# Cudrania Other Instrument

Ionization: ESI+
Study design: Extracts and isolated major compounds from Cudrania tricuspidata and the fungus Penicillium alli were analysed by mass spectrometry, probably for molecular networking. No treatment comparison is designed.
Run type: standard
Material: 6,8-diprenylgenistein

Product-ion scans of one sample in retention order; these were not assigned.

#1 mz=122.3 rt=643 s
strong (>30%): 110.6 101.9
medium (5-30%): 80.8 103.8
weak (<5%): 122.1 119.6 104.8 109.0 93.9 78.9 89.9 94.8

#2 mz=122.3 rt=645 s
strong (>30%): 110.7 101.9
medium (5-30%): 80.8 110.1 122.1 104.0 104.9
weak (<5%): 109.1 119.5 93.9 78.9 98.7

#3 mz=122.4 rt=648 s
strong (>30%): 110.7 101.9
medium (5-30%): 109.9 80.8 122.2
weak (<5%): 103.9 104.9 119.1 89.9 106.1

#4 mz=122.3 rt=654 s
strong (>30%): 110.6 101.9
medium (5-30%): 80.8 122.2
weak (<5%): 103.9 104.9 119.1 109.0 89.8

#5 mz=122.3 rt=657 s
strong (>30%): 101.9 110.8
medium (5-30%): 110.0 80.8 122.1 104.0
weak (<5%): 104.9 119.2 89.9 78.8 94.1

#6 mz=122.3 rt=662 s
strong (>30%): 110.7 101.9 80.8
medium (5-30%): 122.1 103.9 109.8 104.9
weak (<5%): 90.0 119.6 59.9 78.9 94.0 107.0

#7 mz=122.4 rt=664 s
strong (>30%): 110.7 101.9
medium (5-30%): 109.9 80.8 122.1
weak (<5%): 104.0 119.6 78.9

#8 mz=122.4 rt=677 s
strong (>30%): 110.6 101.8
medium (5-30%): 80.8 109.7 122.1
weak (<5%): 103.9 104.9 119.5 78.8

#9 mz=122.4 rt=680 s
strong (>30%): 101.9 110.7
medium (5-30%): 110.1 122.2 80.7
weak (<5%): 104.0 104.8 79.0

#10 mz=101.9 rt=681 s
strong (>30%): 90.4 99.2
weak (<5%): 81.4

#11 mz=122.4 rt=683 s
strong (>30%): 101.9 110.8
medium (5-30%): 110.2 80.8
weak (<5%): 122.2 103.8 109.1 104.9 112.0 119.7

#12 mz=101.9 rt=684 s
strong (>30%): 90.3 99.3
medium (5-30%): 98.7
weak (<5%): 101.8 81.3

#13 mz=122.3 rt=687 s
strong (>30%): 101.9 110.8 110.1
medium (5-30%): 80.8 122.0 104.0 104.8
weak (<5%): 90.1 78.8 94.1 111.9 108.4 118.4

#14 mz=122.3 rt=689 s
strong (>30%): 101.9 110.6
medium (5-30%): 80.8 109.8 122.1 104.0 104.9
weak (<5%): 89.9 94.0 118.0 119.3 78.9

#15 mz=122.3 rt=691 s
strong (>30%): 101.9 110.8
medium (5-30%): 110.2 80.8 122.1 103.9
weak (<5%): 104.9 119.5 93.9 107.0 78.9 102.8 59.8 90.0

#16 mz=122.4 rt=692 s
strong (>30%): 110.7 101.9
medium (5-30%): 110.0 80.8 122.1
weak (<5%): 104.0 108.8 119.7 104.9 119.1

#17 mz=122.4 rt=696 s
strong (>30%): 110.6 101.9
medium (5-30%): 80.8 122.2
weak (<5%): 103.9 104.9 119.6 108.6 78.8 90.0

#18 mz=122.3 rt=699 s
strong (>30%): 110.5 101.9
medium (5-30%): 80.8 103.9 122.1
weak (<5%): 90.0 104.9 118.7 79.0 106.8 94.0

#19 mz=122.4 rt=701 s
strong (>30%): 101.9 110.8 110.2
medium (5-30%): 122.2 80.8
weak (<5%): 103.9 104.8 119.0

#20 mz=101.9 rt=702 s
strong (>30%): 90.3 99.2
weak (<5%): 81.4 101.9

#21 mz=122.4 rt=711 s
strong (>30%): 101.9 110.7 110.1
medium (5-30%): 80.8 122.3
weak (<5%): 103.9 104.9 119.6

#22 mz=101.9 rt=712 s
strong (>30%): 90.3 99.2
weak (<5%): 81.5

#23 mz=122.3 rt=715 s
strong (>30%): 101.8 110.7
medium (5-30%): 110.1 80.8 122.0
weak (<5%): 103.9 122.6 109.0 119.4 105.0

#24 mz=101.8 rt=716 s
strong (>30%): 90.3 99.1
weak (<5%): 101.8 81.2

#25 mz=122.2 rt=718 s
strong (>30%): 110.6 101.9 80.8
medium (5-30%): 122.0 103.9 104.9 89.9 78.9
weak (<5%): 94.0 119.3 79.9 107.1 59.9 100.8

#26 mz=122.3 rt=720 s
strong (>30%): 110.6 101.9
medium (5-30%): 110.0 80.7 122.2 104.0
weak (<5%): 105.0 78.9 90.0 94.9

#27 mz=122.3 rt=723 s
strong (>30%): 110.6 101.9
medium (5-30%): 80.8 122.2 104.0
weak (<5%): 78.9 104.9 89.9 93.9

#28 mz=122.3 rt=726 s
strong (>30%): 101.9 110.7 80.7
medium (5-30%): 110.0 122.1 103.8 104.9
weak (<5%): 78.9 94.0 119.3 95.1 89.8

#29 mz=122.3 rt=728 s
strong (>30%): 110.6 101.9
medium (5-30%): 80.8 122.1 104.0
weak (<5%): 109.4 105.0 106.8 90.0 119.6

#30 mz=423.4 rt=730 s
strong (>30%): 351.2 367.3
medium (5-30%): 405.3
weak (<5%): 295.2 349.3 352.3 368.4

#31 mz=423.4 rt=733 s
strong (>30%): 351.2 367.2
medium (5-30%): 405.4 295.2
weak (<5%): 352.3 349.2 368.3

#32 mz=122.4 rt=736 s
strong (>30%): 101.9 110.8
medium (5-30%): 110.0 80.8 122.1
weak (<5%): 103.9 78.9 104.9

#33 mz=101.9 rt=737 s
strong (>30%): 90.3 99.2
weak (<5%): 101.9 81.4 91.7

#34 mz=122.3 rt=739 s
strong (>30%): 110.7 101.9
medium (5-30%): 80.8 110.0 122.1
weak (<5%): 104.0 104.8 108.6 94.0 119.7 78.8 90.0

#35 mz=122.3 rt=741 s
strong (>30%): 101.9 110.8 110.2 80.8
medium (5-30%): 122.2 103.9 104.9
weak (<5%): 119.4 78.9 111.8 74.0 89.9

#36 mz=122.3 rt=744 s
strong (>30%): 110.6 101.9
medium (5-30%): 80.7 122.2 103.8
weak (<5%): 104.9 73.9 79.0 118.9 59.7 57.8 119.5 90.1

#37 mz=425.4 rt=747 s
strong (>30%): 369.3 351.3 407.4
weak (<5%): 295.3

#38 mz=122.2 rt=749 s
strong (>30%): 110.6 101.8 80.8
medium (5-30%): 104.0 109.8 122.0
weak (<5%): 94.1 78.9 104.9 115.6 108.3 90.0 119.2 103.4 98.9

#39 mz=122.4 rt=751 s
strong (>30%): 101.8 110.7
medium (5-30%): 110.0 80.8 122.2
weak (<5%): 104.0 104.9 119.1

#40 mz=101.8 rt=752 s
strong (>30%): 90.4 99.2
weak (<5%): 81.4 97.0

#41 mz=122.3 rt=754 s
strong (>30%): 110.6 101.9
medium (5-30%): 80.8 122.2
weak (<5%): 104.0 109.8 105.0 89.9 119.4 94.0

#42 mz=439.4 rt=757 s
strong (>30%): 367.2 311.2
medium (5-30%): 421.3
weak (<5%): 393.4 365.2

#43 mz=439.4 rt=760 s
strong (>30%): 367.2
medium (5-30%): 311.1 421.3
weak (<5%): 393.3

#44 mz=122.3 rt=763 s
strong (>30%): 110.6 101.9 80.8
medium (5-30%): 104.9 122.0 104.0 109.7
weak (<5%): 78.8 89.9 119.1 58.6 105.6 94.0

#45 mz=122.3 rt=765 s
strong (>30%): 101.8 110.7 80.8
medium (5-30%): 110.1 122.2 104.0 105.0
weak (<5%): 89.9 78.8 119.5 93.9 88.9 108.0 111.5

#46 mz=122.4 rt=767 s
strong (>30%): 101.9 110.7
medium (5-30%): 110.0 80.8 122.2
weak (<5%): 103.9 104.9 119.6 78.9 89.9

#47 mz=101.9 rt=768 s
strong (>30%): 90.3 99.2
weak (<5%): 102.0 81.4

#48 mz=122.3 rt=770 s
strong (>30%): 110.6 101.9
medium (5-30%): 80.8 122.1
weak (<5%): 104.0 109.5 119.3 104.9 93.9 79.0 89.8

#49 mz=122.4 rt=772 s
strong (>30%): 110.6 101.9
medium (5-30%): 80.7 122.1
weak (<5%): 105.0 103.9 119.2

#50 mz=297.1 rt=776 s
strong (>30%): 282.1
medium (5-30%): 269.2 165.0 297.2 254.2 134.9
weak (<5%): 241.2 133.0 213.2 200.8 279.3 185.1 243.1 198.0 226.1 283.3 251.2

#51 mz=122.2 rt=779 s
strong (>30%): 110.7 80.8 101.9
medium (5-30%): 122.0 104.0 104.9 109.9 90.0
weak (<5%): 81.8 58.7 89.0 59.8
